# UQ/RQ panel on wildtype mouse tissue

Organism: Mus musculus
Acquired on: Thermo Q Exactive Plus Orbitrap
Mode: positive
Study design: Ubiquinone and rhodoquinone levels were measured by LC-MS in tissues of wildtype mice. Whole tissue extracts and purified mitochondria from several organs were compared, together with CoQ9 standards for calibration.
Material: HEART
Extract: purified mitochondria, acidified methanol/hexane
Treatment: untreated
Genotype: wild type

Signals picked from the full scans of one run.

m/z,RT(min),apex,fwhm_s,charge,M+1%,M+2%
859.532,0.04,1.7e4,4,-,-,-
789.549,0.04,4.2e4,12,-,-,-
858.507,0.05,1.6e4,2,-,-,-
844.619,0.06,1.6e4,3,1,57,-
817.696,0.06,1.9e4,3,-,-,-
813.548,0.07,3.9e4,1,-,-,-
874.745,0.10,1.6e4,2,-,-,-
833.596,0.10,2.5e4,9,-,-,-
817.698,0.11,1.8e4,6,-,-,-
858.505,0.11,1.7e4,3,-,-,-
926.519,0.12,1.7e4,5,-,-,-
882.621,0.13,1.8e4,9,-,-,-
776.557,0.13,1.6e4,12,-,-,-
865.582,0.15,1.6e4,22,1,69,-
834.617,0.16,2.4e4,10,-,-,-
817.681,0.17,1.9e4,1,-,-,-
601.519,0.18,1.6e4,9,1,50,-
890.593,0.18,2.0e4,10,-,-,-
834.596,0.19,1.9e4,2,-,-,-
834.618,0.21,2.0e4,1,1,41,-
882.615,0.21,1.8e4,1,-,-,-
817.686,0.22,1.8e4,3,-,-,-
844.599,0.22,1.7e4,5,-,-,-
858.508,0.23,1.7e4,2,-,-,-
813.548,0.23,3.8e4,5,-,-,-
789.551,0.24,4.4e4,3,-,-,-
732.550,0.27,1.9e4,19,-,-,-
813.524,0.29,4.6e4,6,-,-,-
816.707,0.32,5.5e4,20,-,-,-
859.526,0.33,1.7e4,17,-,-,-
926.522,0.33,1.9e4,14,-,-,-
844.599,0.33,1.7e4,4,-,-,-
692.523,0.34,2.0e4,9,-,-,-
882.621,0.35,1.8e4,7,-,-,-
665.463,0.36,1.7e4,5,-,-,-
864.572,0.37,1.6e4,8,-,-,-
674.422,0.38,2.1e4,2,-,-,-
659.588,0.38,2.0e4,3,3,95,-
645.074,0.38,1.9e4,3,-,-,-
688.933,0.38,1.7e4,2,-,-,-
652.244,0.38,2.9e4,1,-,-,-
667.087,0.38,2.0e4,2,-,-,-
630.237,0.38,2.0e4,1,-,-,-
681.593,0.38,1.7e4,1,-,-,-
666.923,0.38,2.3e4,1,2,50,-
813.525,0.38,4.4e4,3,-,-,-
644.909,0.38,2.5e4,1,3,90,-
630.398,0.38,2.3e4,1,-,-,-
691.037,0.38,2.2e4,2,-,-,-
708.846,0.38,2.2e4,2,-,-,-
637.570,0.38,2.2e4,2,3,69,-
623.062,0.38,1.8e4,2,-,-,-
690.836,0.38,1.8e4,2,-,-,-
814.527,0.39,4.3e4,2,-,-,-
700.040,0.39,1.8e4,3,-,-,-
700.243,0.39,1.7e4,1,-,-,-
691.436,0.39,1.7e4,3,-,-,-
689.101,0.39,1.6e4,2,-,-,-
673.627,0.39,2.3e4,2,-,-,-
699.842,0.39,2.2e4,2,-,-,-
673.428,0.39,2.0e4,2,-,-,-
656.016,0.39,1.8e4,2,-,-,-
622.898,0.39,1.8e4,2,3,71,-
655.815,0.39,1.7e4,2,-,-,-
726.456,0.39,1.6e4,2,-,-,-
682.427,0.39,2.2e4,2,-,-,-
881.598,0.39,1.8e4,2,-,-,-
647.009,0.39,1.8e4,2,-,-,-
673.825,0.39,1.8e4,1,-,-,-
882.608,0.39,1.7e4,1,1,51,-
682.229,0.39,2.5e4,2,-,-,-
708.645,0.39,2.2e4,2,-,-,-
726.259,0.39,2.1e4,2,-,-,-
717.652,0.39,2.0e4,2,-,-,-
665.021,0.39,1.7e4,2,-,-,-
615.724,0.40,1.7e4,2,-,-,-
664.821,0.40,1.6e4,3,-,-,-
789.548,0.40,3.8e4,9,-,-,-
882.621,0.40,2.0e4,1,-,-,-
673.418,0.41,1.7e4,4,-,-,-
814.550,0.41,3.6e4,3,-,-,-
817.675,0.41,1.9e4,1,-,-,-
860.324,0.41,1.7e4,1,-,-,-
605.099,0.42,1.8e4,1,-,-,-
716.434,0.42,2.7e4,1,2,70,-
901.211,0.42,5.4e4,1,1,41,-
765.187,0.42,3.0e4,1,-,-,-
763.115,0.42,2.7e4,1,-,-,-
921.216,0.42,1.9e4,1,-,-,-
877.266,0.42,1.7e4,2,-,-,-
731.177,0.43,6.3e4,1,1,29,32
603.147,0.43,5.0e4,2,-,-,-
869.275,0.43,4.6e4,2,1,42,-
853.252,0.43,4.5e4,1,-,-,-
672.408,0.43,3.2e4,2,2,71,-
837.181,0.43,2.3e4,1,-,-,-
650.898,0.43,2.3e4,2,2,49,-
738.448,0.43,2.1e4,2,2,70,-
628.885,0.43,1.9e4,3,-,-,-
761.148,0.43,7.3e4,2,1,25,-
